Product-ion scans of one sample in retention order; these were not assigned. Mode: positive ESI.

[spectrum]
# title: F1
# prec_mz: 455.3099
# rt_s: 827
|| m/z || Relative intensity ||
|| 127.0351 || 3 ||
|| 132.9825 || 6 ||
|| 150.1228 || 7 ||
|| 254.2938 || 5 ||
|| 301.0290 || 8 ||
|| 372.9585 || 5 ||
|| 439.3853 || 6 ||
|| 448.0128 || 4 ||
|| 450.2946 || 3 ||
|| 451.7570 || 3 ||
|| 452.5204 || 6 ||
|| 453.2685 || 3 ||
|| 453.3193 || 3 ||
|| 453.3575 || 3 ||
|| 453.4930 || 7 ||
|| 455.3121 || 100 ||

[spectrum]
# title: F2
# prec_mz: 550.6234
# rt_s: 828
|| m/z || Relative intensity ||
|| 158.9645 || 4 ||
|| 216.9253 || 4 ||
|| 226.9491 || 4 ||
|| 256.2546 || 6 ||
|| 268.2900 || 5 ||
|| 280.3005 || 5 ||
|| 280.8972 || 3 ||
|| 283.3174 || 4 ||
|| 284.2964 || 4 ||
|| 298.1629 || 4 ||
|| 298.3427 || 6 ||
|| 299.3531 || 8 ||
|| 306.2865 || 4 ||
|| 336.9222 || 4 ||
|| 338.9124 || 6 ||
|| 358.9900 || 4 ||
|| 379.2149 || 4 ||
|| 492.5363 || 4 ||
|| 506.5774 || 4 ||
|| 508.5431 || 24 ||
|| 509.5500 || 9 ||
|| 510.5422 || 4 ||
|| 510.5737 || 4 ||
|| 511.3385 || 5 ||
|| 526.5169 || 4 ||
|| 534.5666 || 5 ||
|| 543.8185 || 4 ||
|| 550.6268 || 100 ||

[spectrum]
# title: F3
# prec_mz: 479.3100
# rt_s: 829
|| m/z || Relative intensity ||
|| 135.0053 || 6 ||
|| 195.0669 || 6 ||
|| 199.1828 || 8 ||
|| 216.9221 || 11 ||
|| 217.0989 || 7 ||
|| 226.9552 || 7 ||
|| 227.9547 || 8 ||
|| 242.0423 || 6 ||
|| 243.9379 || 7 ||
|| 247.0687 || 7 ||
|| 254.0528 || 5 ||
|| 261.1471 || 6 ||
|| 270.9929 || 6 ||
|| 275.8998 || 6 ||
|| 278.0893 || 7 ||
|| 284.2933 || 7 ||
|| 307.1198 || 6 ||
|| 317.1788 || 9 ||
|| 331.1825 || 8 ||
|| 342.8702 || 6 ||
|| 371.1430 || 6 ||
|| 410.4344 || 7 ||
|| 442.3082 || 7 ||
|| 449.4549 || 6 ||
|| 476.3253 || 7 ||
|| 477.3336 || 5 ||
|| 477.4901 || 6 ||
|| 479.3117 || 100 ||

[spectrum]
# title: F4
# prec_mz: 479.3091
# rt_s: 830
|| m/z || Relative intensity ||
|| 149.0275 || 6 ||
|| 161.1121 || 8 ||
|| 184.8933 || 7 ||
|| 206.0781 || 4 ||
|| 217.1101 || 10 ||
|| 218.1024 || 8 ||
|| 226.9551 || 6 ||
|| 256.2590 || 5 ||
|| 258.2733 || 10 ||
|| 276.0386 || 7 ||
|| 312.0818 || 18 ||
|| 318.1690 || 11 ||
|| 322.3397 || 6 ||
|| 342.9696 || 7 ||
|| 343.2276 || 6 ||
|| 344.0023 || 7 ||
|| 411.1241 || 5 ||
|| 412.8894 || 7 ||
|| 436.9821 || 8 ||
|| 441.1143 || 5 ||
|| 461.4192 || 7 ||
|| 462.3302 || 5 ||
|| 476.3228 || 10 ||
|| 476.5381 || 6 ||
|| 477.2987 || 6 ||
|| 479.3126 || 100 ||

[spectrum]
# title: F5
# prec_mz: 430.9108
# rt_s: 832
|| m/z || Relative intensity ||
|| 127.1472 || 7 ||
|| 158.9638 || 26 ||
|| 218.9230 || 10 ||
|| 226.9501 || 100 ||
|| 227.9575 || 11 ||
|| 294.9548 || 10 ||
|| 362.9374 || 4 ||
|| 373.3351 || 11 ||
|| 386.2112 || 9 ||
|| 428.2553 || 7 ||
|| 428.7291 || 9 ||
|| 429.3173 || 7 ||

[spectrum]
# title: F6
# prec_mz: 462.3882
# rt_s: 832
|| m/z || Relative intensity ||
|| 121.1010 || 24 ||
|| 129.9861 || 15 ||
|| 158.9604 || 51 ||
|| 184.8905 || 20 ||
|| 192.9875 || 26 ||
|| 195.0556 || 20 ||
|| 195.0917 || 24 ||
|| 200.9589 || 17 ||
|| 214.8986 || 24 ||
|| 217.9171 || 14 ||
|| 218.9171 || 21 ||
|| 226.9459 || 42 ||
|| 238.2455 || 16 ||
|| 242.2558 || 16 ||
|| 256.9793 || 18 ||
|| 257.9280 || 15 ||
|| 265.9577 || 21 ||
|| 328.8826 || 15 ||
|| 329.2509 || 13 ||
|| 393.2124 || 25 ||
|| 394.2155 || 16 ||
|| 405.3293 || 14 ||
|| 420.3402 || 14 ||
|| 422.3451 || 21 ||
|| 443.3363 || 14 ||
|| 449.5220 || 16 ||
|| 459.4202 || 14 ||
|| 462.3932 || 100 ||

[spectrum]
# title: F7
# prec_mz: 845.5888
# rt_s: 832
|| m/z || Relative intensity ||
|| 136.1174 || 8 ||
|| 150.1280 || 9 ||
|| 174.9368 || 6 ||
|| 200.9524 || 16 ||
|| 226.9527 || 22 ||
|| 279.2884 || 6 ||
|| 303.9434 || 7 ||
|| 310.8312 || 7 ||
|| 347.1988 || 6 ||
|| 357.1407 || 6 ||
|| 363.9239 || 6 ||
|| 388.2791 || 6 ||
|| 393.9626 || 6 ||
|| 410.8454 || 7 ||
|| 497.5044 || 6 ||
|| 520.5892 || 7 ||
|| 527.2568 || 6 ||
|| 573.8748 || 6 ||
|| 641.0859 || 8 ||
|| 669.6620 || 7 ||
|| 733.3110 || 8 ||
|| 739.5328 || 6 ||
|| 741.5150 || 8 ||
|| 776.5499 || 6 ||
|| 806.5668 || 8 ||
|| 842.9848 || 8 ||
|| 843.5685 || 6 ||
|| 845.5933 || 100 ||

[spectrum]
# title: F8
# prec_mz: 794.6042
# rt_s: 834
|| m/z || Relative intensity ||
|| 135.0999 || 13 ||
|| 150.1318 || 24 ||
|| 157.0829 || 12 ||
|| 187.0072 || 12 ||
|| 200.9503 || 10 ||
|| 213.0091 || 14 ||
|| 216.9778 || 10 ||
|| 226.9621 || 17 ||
|| 317.0017 || 10 ||
|| 357.2119 || 11 ||
|| 380.2500 || 11 ||
|| 420.8874 || 12 ||
|| 436.9186 || 12 ||
|| 451.2534 || 10 ||
|| 464.8706 || 10 ||
|| 484.3152 || 11 ||
|| 487.3377 || 10 ||
|| 494.3219 || 10 ||
|| 508.5376 || 16 ||
|| 532.8970 || 13 ||
|| 574.8284 || 10 ||
|| 626.3311 || 10 ||
|| 683.4572 || 10 ||
|| 709.3733 || 11 ||
|| 753.3487 || 16 ||
|| 790.6890 || 10 ||
|| 792.5493 || 10 ||
|| 794.6048 || 100 ||

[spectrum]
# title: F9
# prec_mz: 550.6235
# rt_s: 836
|| m/z || Relative intensity ||
|| 150.1261 || 5 ||
|| 214.1225 || 4 ||
|| 216.9245 || 4 ||
|| 226.2173 || 4 ||
|| 239.9620 || 4 ||
|| 243.9555 || 4 ||
|| 258.2626 || 5 ||
|| 268.3064 || 9 ||
|| 282.3190 || 5 ||
|| 284.3156 || 5 ||
|| 296.3209 || 4 ||
|| 298.3452 || 4 ||
|| 299.3452 || 4 ||
|| 311.2794 || 4 ||
|| 327.0722 || 4 ||
|| 349.1919 || 5 ||
|| 420.3501 || 4 ||
|| 441.2164 || 4 ||
|| 447.0175 || 4 ||
|| 469.3127 || 4 ||
|| 497.2729 || 27 ||
|| 498.2896 || 4 ||
|| 508.5449 || 18 ||
|| 509.5431 || 6 ||
|| 547.3682 || 6 ||
|| 548.5628 || 5 ||
|| 548.8452 || 4 ||
|| 550.6247 || 100 ||

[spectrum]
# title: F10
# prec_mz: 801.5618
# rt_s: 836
|| m/z || Relative intensity ||
|| 121.1006 || 18 ||
|| 124.0843 || 16 ||
|| 135.0024 || 13 ||
|| 150.1279 || 17 ||
|| 164.1470 || 13 ||
|| 226.9487 || 32 ||
|| 233.9604 || 14 ||
|| 239.9681 || 15 ||
|| 270.9819 || 14 ||
|| 288.9993 || 15 ||
|| 294.8684 || 13 ||
|| 344.8579 || 17 ||
|| 355.0964 || 13 ||
|| 362.9230 || 28 ||
|| 369.1656 || 13 ||
|| 392.8837 || 18 ||
|| 404.9194 || 13 ||
|| 469.3256 || 14 ||
|| 505.3303 || 15 ||
|| 508.5278 || 13 ||
|| 597.9150 || 14 ||
|| 664.0989 || 18 ||
|| 759.0220 || 14 ||
|| 797.7427 || 15 ||
|| 798.5805 || 19 ||
|| 799.5200 || 16 ||
|| 799.9703 || 14 ||
|| 801.5688 || 100 ||

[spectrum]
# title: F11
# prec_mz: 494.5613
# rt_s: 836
|| m/z || Relative intensity ||
|| 135.0024 || 10 ||
|| 141.1668 || 13 ||
|| 149.0231 || 14 ||
|| 150.1295 || 12 ||
|| 156.9453 || 13 ||
|| 158.9639 || 20 ||
|| 192.9952 || 10 ||
|| 226.9512 || 15 ||
|| 241.2647 || 8 ||
|| 242.8439 || 15 ||
|| 270.3042 || 10 ||
|| 270.9721 || 15 ||
|| 278.0881 || 12 ||
|| 307.1935 || 11 ||
|| 311.9259 || 13 ||
|| 344.8653 || 8 ||
|| 358.3517 || 10 ||
|| 381.3209 || 9 ||
|| 424.3297 || 10 ||
|| 447.3500 || 10 ||
|| 454.3352 || 9 ||
|| 455.3047 || 8 ||
|| 456.3057 || 8 ||
|| 492.0002 || 9 ||
|| 492.2828 || 9 ||
|| 492.4602 || 9 ||
|| 492.5406 || 17 ||
|| 494.5668 || 100 ||

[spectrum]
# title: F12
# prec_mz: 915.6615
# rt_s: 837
|| m/z || Relative intensity ||
|| 164.1470 || 5 ||
|| 226.9512 || 12 ||
|| 335.2171 || 5 ||
|| 466.5259 || 19 ||
|| 467.5263 || 10 ||
|| 469.3273 || 100 ||
|| 470.3322 || 17 ||
|| 471.3310 || 6 ||
|| 472.8894 || 4 ||
|| 912.7428 || 6 ||
|| 915.6669 || 6 ||

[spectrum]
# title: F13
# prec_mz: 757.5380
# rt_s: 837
|| m/z || Relative intensity ||
|| 135.0001 || 2 ||
|| 150.1247 || 5 ||
|| 151.1323 || 3 ||
|| 174.9389 || 3 ||
|| 216.9216 || 4 ||
|| 265.9276 || 3 ||
|| 284.8024 || 3 ||
|| 292.9168 || 3 ||
|| 309.2952 || 2 ||
|| 327.1766 || 3 ||
|| 336.0667 || 2 ||
|| 342.0216 || 3 ||
|| 420.9134 || 3 ||
|| 469.3300 || 5 ||
|| 472.8894 || 3 ||
|| 619.5378 || 3 ||
|| 620.5403 || 3 ||
|| 624.9804 || 3 ||
|| 688.6736 || 2 ||
|| 711.2034 || 3 ||
|| 712.3799 || 12 ||
|| 713.3844 || 8 ||
|| 714.1840 || 4 ||
|| 714.3789 || 6 ||
|| 718.9948 || 4 ||
|| 753.6418 || 3 ||
|| 755.5905 || 3 ||
|| 757.5382 || 100 ||

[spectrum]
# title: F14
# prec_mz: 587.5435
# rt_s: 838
|| m/z || Relative intensity ||
|| 109.1069 || 13 ||
|| 144.0162 || 11 ||
|| 216.9187 || 12 ||
|| 226.9483 || 21 ||
|| 239.0626 || 8 ||
|| 256.9052 || 8 ||
|| 273.1584 || 9 ||
|| 310.2094 || 9 ||
|| 314.9950 || 12 ||
|| 376.1889 || 9 ||
|| 377.1932 || 8 ||
|| 382.3087 || 8 ||
|| 386.1826 || 9 ||
|| 420.1885 || 11 ||
|| 448.7908 || 9 ||
|| 464.9339 || 12 ||
|| 496.5710 || 10 ||
|| 504.8454 || 13 ||
|| 516.9234 || 12 ||
|| 542.4715 || 12 ||
|| 547.0283 || 10 ||
|| 549.3572 || 10 ||
|| 584.4387 || 9 ||
|| 584.4771 || 9 ||
|| 585.3434 || 12 ||
|| 585.4662 || 43 ||
|| 585.5699 || 9 ||
|| 587.5456 || 100 ||

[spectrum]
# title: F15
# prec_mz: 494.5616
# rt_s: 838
|| m/z || Relative intensity ||
|| 147.1137 || 7 ||
|| 150.1263 || 7 ||
|| 167.0255 || 5 ||
|| 184.8926 || 6 ||
|| 186.8897 || 5 ||
|| 216.9187 || 6 ||
|| 226.9486 || 18 ||
|| 242.2858 || 9 ||
|| 257.9301 || 8 ||
|| 264.9290 || 5 ||
|| 270.3042 || 5 ||
|| 289.1859 || 8 ||
|| 290.1779 || 7 ||
|| 308.1902 || 8 ||
|| 315.9954 || 5 ||
|| 321.2031 || 7 ||
|| 359.8754 || 7 ||
|| 381.3326 || 8 ||
|| 408.7732 || 5 ||
|| 447.3206 || 5 ||
|| 454.9676 || 6 ||
|| 455.3073 || 5 ||
|| 455.3412 || 8 ||
|| 459.2141 || 7 ||
|| 490.5931 || 4 ||
|| 492.4458 || 6 ||
|| 492.5396 || 22 ||
|| 494.5626 || 100 ||

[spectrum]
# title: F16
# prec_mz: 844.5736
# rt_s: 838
|| m/z || Relative intensity ||
|| 136.1077 || 10 ||
|| 150.1240 || 34 ||
|| 152.1284 || 10 ||
|| 158.9625 || 11 ||
|| 200.9555 || 10 ||
|| 216.9245 || 10 ||
|| 226.9510 || 11 ||
|| 242.9463 || 10 ||
|| 295.9494 || 11 ||
|| 352.8947 || 14 ||
|| 368.8713 || 10 ||
|| 394.8467 || 11 ||
|| 395.8994 || 13 ||
|| 466.5316 || 9 ||
|| 523.5828 || 10 ||
|| 570.8353 || 9 ||
|| 576.5078 || 9 ||
|| 621.4033 || 12 ||
|| 654.7770 || 9 ||
|| 709.8718 || 11 ||
|| 758.5178 || 10 ||
|| 760.7942 || 10 ||
|| 841.6353 || 14 ||
|| 841.7114 || 12 ||
|| 842.2253 || 18 ||
|| 842.7187 || 13 ||
|| 843.0110 || 12 ||
|| 844.5764 || 100 ||

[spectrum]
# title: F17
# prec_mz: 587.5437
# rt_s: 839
|| m/z || Relative intensity ||
|| 135.0038 || 8 ||
|| 150.1248 || 15 ||
|| 165.1226 || 9 ||
|| 176.9903 || 7 ||
|| 200.9499 || 8 ||
|| 226.9484 || 8 ||
|| 240.9651 || 9 ||
|| 265.9505 || 7 ||
|| 294.9233 || 7 ||
|| 312.9251 || 7 ||
|| 322.9749 || 7 ||
|| 352.9024 || 7 ||
|| 361.2323 || 9 ||
|| 364.9297 || 8 ||
|| 382.9435 || 8 ||
|| 386.1955 || 8 ||
|| 387.1730 || 7 ||
|| 451.3540 || 8 ||
|| 520.9088 || 7 ||
|| 524.9730 || 8 ||
|| 532.0051 || 11 ||
|| 539.5832 || 9 ||
|| 541.2950 || 6 ||
|| 548.4073 || 7 ||
|| 584.6218 || 7 ||
|| 585.4209 || 8 ||
|| 585.4737 || 45 ||
|| 587.5464 || 100 ||

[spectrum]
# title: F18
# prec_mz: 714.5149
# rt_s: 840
|| m/z || Relative intensity ||
|| 136.1079 || 7 ||
|| 158.9592 || 6 ||
|| 226.9517 || 6 ||
|| 239.9593 || 6 ||
|| 240.2029 || 7 ||
|| 267.1140 || 7 ||
|| 268.9583 || 6 ||
|| 294.9373 || 6 ||
|| 366.9022 || 7 ||
|| 427.3615 || 6 ||
|| 469.3247 || 5 ||
|| 501.2663 || 8 ||
|| 514.3368 || 6 ||
|| 525.3111 || 7 ||
|| 575.4819 || 6 ||
|| 576.8816 || 6 ||
|| 579.8587 || 6 ||
|| 588.8456 || 6 ||
|| 605.6642 || 5 ||
|| 645.5625 || 6 ||
|| 649.6396 || 6 ||
|| 669.4551 || 6 ||
|| 671.6093 || 7 ||
|| 710.7854 || 6 ||
|| 711.8045 || 6 ||
|| 712.6130 || 5 ||
|| 712.9519 || 10 ||
|| 714.5172 || 100 ||

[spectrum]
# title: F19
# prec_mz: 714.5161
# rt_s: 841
|| m/z || Relative intensity ||
|| 135.1114 || 14 ||
|| 144.9855 || 10 ||
|| 150.1275 || 11 ||
|| 151.1325 || 12 ||
|| 164.9234 || 13 ||
|| 226.9548 || 11 ||
|| 240.9718 || 11 ||
|| 249.2661 || 13 ||
|| 270.3179 || 11 ||
|| 282.2194 || 11 ||
|| 293.2038 || 11 ||
|| 337.3238 || 11 ||
|| 425.1142 || 13 ||
|| 438.4092 || 14 ||
|| 469.3284 || 11 ||
|| 489.3168 || 18 ||
|| 492.5579 || 10 ||
|| 495.2604 || 12 ||
|| 513.9561 || 11 ||
|| 597.4008 || 12 ||
|| 647.5566 || 12 ||
|| 668.9304 || 13 ||
|| 669.5878 || 11 ||
|| 677.5749 || 18 ||
|| 710.5684 || 12 ||
|| 710.6797 || 12 ||
|| 712.6175 || 19 ||
|| 714.5175 || 100 ||

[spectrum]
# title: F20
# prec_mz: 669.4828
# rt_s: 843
|| m/z || Relative intensity ||
|| 150.1225 || 5 ||
|| 155.0639 || 4 ||
|| 158.9643 || 4 ||
|| 226.9523 || 5 ||
|| 227.9602 || 4 ||
|| 246.2461 || 4 ||
|| 329.8286 || 3 ||
|| 331.1999 || 3 ||
|| 362.9218 || 4 ||
|| 396.9305 || 4 ||
|| 464.9048 || 4 ||
|| 469.3328 || 4 ||
|| 538.5994 || 4 ||
|| 539.5842 || 4 ||
|| 550.4514 || 4 ||
|| 562.4604 || 4 ||
|| 601.5376 || 4 ||
|| 631.6216 || 4 ||
|| 638.3820 || 3 ||
|| 648.1087 || 4 ||
|| 661.4718 || 5 ||
|| 665.6757 || 4 ||
|| 666.5667 || 4 ||
|| 667.3957 || 4 ||
|| 667.4556 || 11 ||
|| 667.5393 || 3 ||
|| 667.5738 || 5 ||
|| 669.4857 || 100 ||

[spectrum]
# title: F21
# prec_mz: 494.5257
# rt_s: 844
|| m/z || Relative intensity ||
|| 102.0915 || 4 ||
|| 141.1625 || 4 ||
|| 149.0274 || 9 ||
|| 150.1227 || 5 ||
|| 175.1132 || 5 ||
|| 201.1649 || 5 ||
|| 216.9223 || 5 ||
|| 219.2117 || 5 ||
|| 242.2470 || 20 ||
|| 242.2887 || 6 ||
|| 243.2473 || 4 ||
|| 256.2622 || 11 ||
|| 257.2857 || 5 ||
|| 261.9096 || 4 ||
|| 270.2807 || 6 ||
|| 270.3181 || 11 ||
|| 270.9795 || 5 ||
|| 271.2811 || 4 ||
|| 307.1927 || 4 ||
|| 368.3833 || 5 ||
|| 378.8156 || 4 ||
|| 425.1760 || 5 ||
|| 426.9342 || 4 ||
|| 480.3511 || 5 ||
|| 491.5280 || 5 ||
|| 492.4655 || 4 ||
|| 492.5465 || 14 ||
|| 494.5275 || 100 ||

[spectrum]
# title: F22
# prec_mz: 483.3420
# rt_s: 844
|| m/z || Relative intensity ||
|| 158.9594 || 9 ||
|| 189.0103 || 9 ||
|| 276.9617 || 6 ||
|| 281.9655 || 10 ||
|| 343.1942 || 10 ||
|| 382.3254 || 6 ||
|| 412.9943 || 10 ||
|| 444.3132 || 7 ||
|| 446.3459 || 7 ||
|| 464.5020 || 10 ||
|| 465.2229 || 8 ||
|| 477.2200 || 6 ||
|| 477.7419 || 6 ||
|| 480.4983 || 10 ||
|| 480.5485 || 11 ||
|| 481.3358 || 9 ||
|| 481.5482 || 10 ||
|| 483.3441 || 100 ||

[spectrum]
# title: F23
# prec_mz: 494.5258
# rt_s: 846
|| m/z || Relative intensity ||
|| 226.2121 || 3 ||
|| 226.9491 || 3 ||
|| 242.2506 || 17 ||
|| 243.1178 || 3 ||
|| 243.2513 || 3 ||
|| 256.2636 || 4 ||
|| 260.2504 || 2 ||
|| 270.2798 || 6 ||
|| 270.9787 || 5 ||
|| 282.3201 || 2 ||
|| 284.2919 || 2 ||
|| 285.2839 || 3 ||
|| 290.2570 || 2 ||
|| 291.9718 || 2 ||
|| 298.3096 || 3 ||
|| 327.3507 || 2 ||
|| 340.3503 || 3 ||
|| 376.3833 || 3 ||
|| 425.1229 || 2 ||
|| 429.1374 || 3 ||
|| 437.2354 || 3 ||
|| 447.3475 || 2 ||
|| 449.7206 || 2 ||
|| 490.4847 || 3 ||
|| 492.2891 || 2 ||
|| 492.4702 || 3 ||
|| 492.5398 || 4 ||
|| 494.5277 || 100 ||

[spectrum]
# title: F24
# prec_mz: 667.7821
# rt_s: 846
|| m/z || Relative intensity ||
|| 135.0021 || 59 ||
|| 219.0999 || 58 ||
|| 226.9529 || 96 ||
|| 227.1980 || 53 ||
|| 261.1328 || 52 ||
|| 267.2089 || 50 ||
|| 311.3040 || 80 ||
|| 362.9288 || 80 ||
|| 364.8815 || 52 ||
|| 394.8799 || 50 ||
|| 395.1370 || 47 ||
|| 410.8537 || 54 ||
|| 429.3889 || 46 ||
|| 430.9062 || 70 ||
|| 469.3301 || 69 ||
|| 475.9386 || 52 ||
|| 483.3484 || 59 ||
|| 530.5205 || 49 ||
|| 530.9377 || 46 ||
|| 532.4200 || 46 ||
|| 538.5804 || 54 ||
|| 624.8385 || 48 ||
|| 630.5777 || 50 ||
|| 663.5630 || 47 ||
|| 665.5878 || 63 ||
|| 665.6714 || 86 ||
|| 665.9131 || 64 ||
|| 667.7842 || 100 ||

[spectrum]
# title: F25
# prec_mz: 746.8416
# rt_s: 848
|| m/z || Relative intensity ||
|| 135.0050 || 10 ||
|| 150.1227 || 15 ||
|| 169.9841 || 6 ||
|| 172.1029 || 7 ||
|| 184.8932 || 7 ||
|| 192.8576 || 6 ||
|| 200.9512 || 25 ||
|| 217.1041 || 7 ||
|| 217.1921 || 7 ||
|| 252.8770 || 6 ||
|| 294.9446 || 6 ||
|| 362.9223 || 6 ||
|| 415.3070 || 7 ||
|| 416.2810 || 7 ||
|| 466.5203 || 7 ||
|| 472.8987 || 7 ||
|| 538.2725 || 6 ||
|| 542.9221 || 6 ||
|| 599.2220 || 6 ||
|| 608.8677 || 6 ||
|| 615.0712 || 7 ||
|| 620.5424 || 6 ||
|| 668.9464 || 6 ||
|| 709.3752 || 100 ||
|| 709.5030 || 6 ||
|| 709.7946 || 7 ||
|| 710.3840 || 12 ||
|| 746.8448 || 37 ||

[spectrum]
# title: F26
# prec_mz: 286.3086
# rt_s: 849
|| m/z || Relative intensity ||
|| 97.1003 || 8 ||
|| 98.0992 || 8 ||
|| 171.0550 || 7 ||
|| 173.0782 || 5 ||
|| 216.9274 || 13 ||
|| 217.1013 || 12 ||
|| 218.1112 || 10 ||
|| 218.9203 || 11 ||
|| 239.1500 || 10 ||
|| 240.0369 || 6 ||
|| 240.2281 || 7 ||
|| 259.1280 || 10 ||
|| 262.0000 || 6 ||
|| 284.2899 || 7 ||
|| 284.3301 || 6 ||
|| 286.3112 || 100 ||

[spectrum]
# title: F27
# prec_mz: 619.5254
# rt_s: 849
|| m/z || Relative intensity ||
|| 173.0785 || 100 ||
|| 174.0825 || 19 ||
|| 175.1225 || 8 ||
|| 227.9186 || 7 ||
|| 233.0095 || 9 ||
|| 250.1722 || 8 ||
|| 271.3140 || 7 ||
|| 289.9452 || 8 ||
|| 290.9254 || 8 ||
|| 294.9414 || 11 ||
|| 308.9395 || 8 ||
|| 310.3021 || 8 ||
|| 331.9620 || 9 ||
|| 342.9401 || 7 ||
|| 373.9741 || 9 ||
|| 393.9720 || 11 ||
|| 414.9423 || 8 ||
|| 438.9976 || 8 ||
|| 455.9832 || 14 ||
|| 473.4281 || 8 ||
|| 477.9917 || 9 ||
|| 483.3491 || 29 ||
|| 540.0009 || 25 ||
|| 558.0255 || 18 ||
|| 558.0758 || 8 ||
|| 617.4506 || 8 ||
|| 617.5610 || 12 ||
|| 619.5299 || 41 ||

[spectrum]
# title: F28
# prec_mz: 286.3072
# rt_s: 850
|| m/z || Relative intensity ||
|| 216.9249 || 13 ||
|| 217.1042 || 6 ||
|| 218.9144 || 10 ||
|| 239.1479 || 10 ||
|| 243.1210 || 11 ||
|| 268.2967 || 5 ||
|| 271.1108 || 9 ||
|| 284.1590 || 10 ||
|| 284.3035 || 19 ||
|| 284.3301 || 9 ||
|| 286.3090 || 100 ||

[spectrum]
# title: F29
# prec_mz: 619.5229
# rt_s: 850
|| m/z || Relative intensity ||
|| 129.9884 || 14 ||
|| 167.9354 || 24 ||
|| 168.0050 || 14 ||
|| 171.0992 || 16 ||
|| 173.0782 || 100 ||
|| 174.0809 || 28 ||
|| 186.9666 || 18 ||
|| 268.3064 || 14 ||
|| 270.9797 || 19 ||
|| 290.9357 || 16 ||
|| 297.9088 || 14 ||
|| 315.0103 || 17 ||
|| 333.9439 || 18 ||
|| 340.3834 || 18 ||
|| 351.9471 || 16 ||
|| 367.0517 || 16 ||
|| 483.3480 || 36 ||
|| 484.3378 || 16 ||
|| 540.0123 || 25 ||
|| 554.9489 || 17 ||
|| 558.0276 || 47 ||
|| 576.6104 || 23 ||
|| 607.5429 || 14 ||
|| 616.5700 || 16 ||
|| 617.3788 || 18 ||
|| 617.4255 || 17 ||
|| 617.4902 || 25 ||
|| 619.5270 || 67 ||

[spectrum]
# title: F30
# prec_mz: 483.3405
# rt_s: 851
|| m/z || Relative intensity ||
|| 134.9996 || 3 ||
|| 158.9621 || 2 ||
|| 208.8933 || 2 ||
|| 218.9174 || 3 ||
|| 226.9522 || 3 ||
|| 243.9379 || 2 ||
|| 254.2749 || 2 ||
|| 270.9816 || 3 ||
|| 282.3135 || 2 ||
|| 282.9526 || 2 ||
|| 315.1659 || 3 ||
|| 336.3236 || 3 ||
|| 382.4154 || 2 ||
|| 389.4412 || 2 ||
|| 416.9801 || 2 ||
|| 423.1885 || 3 ||
|| 442.3526 || 2 ||
|| 477.2206 || 2 ||
|| 477.7642 || 2 ||
|| 478.4692 || 2 ||
|| 480.2950 || 2 ||
|| 480.5508 || 4 ||
|| 481.1939 || 2 ||
|| 481.2542 || 3 ||
|| 481.3555 || 2 ||
|| 481.4472 || 2 ||
|| 481.5329 || 3 ||
|| 483.3440 || 100 ||

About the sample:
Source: Streptococcus oralis
Instrument: maXis
Preparation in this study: Biofilm ethyl acetate extraction, then acetonitrile/methanol; UHPLC Kinetex C18 with maXis qTOF, positive ESI, m/z 100-2000, data-dependent MS/MS.
Material: biofilm extract
Study: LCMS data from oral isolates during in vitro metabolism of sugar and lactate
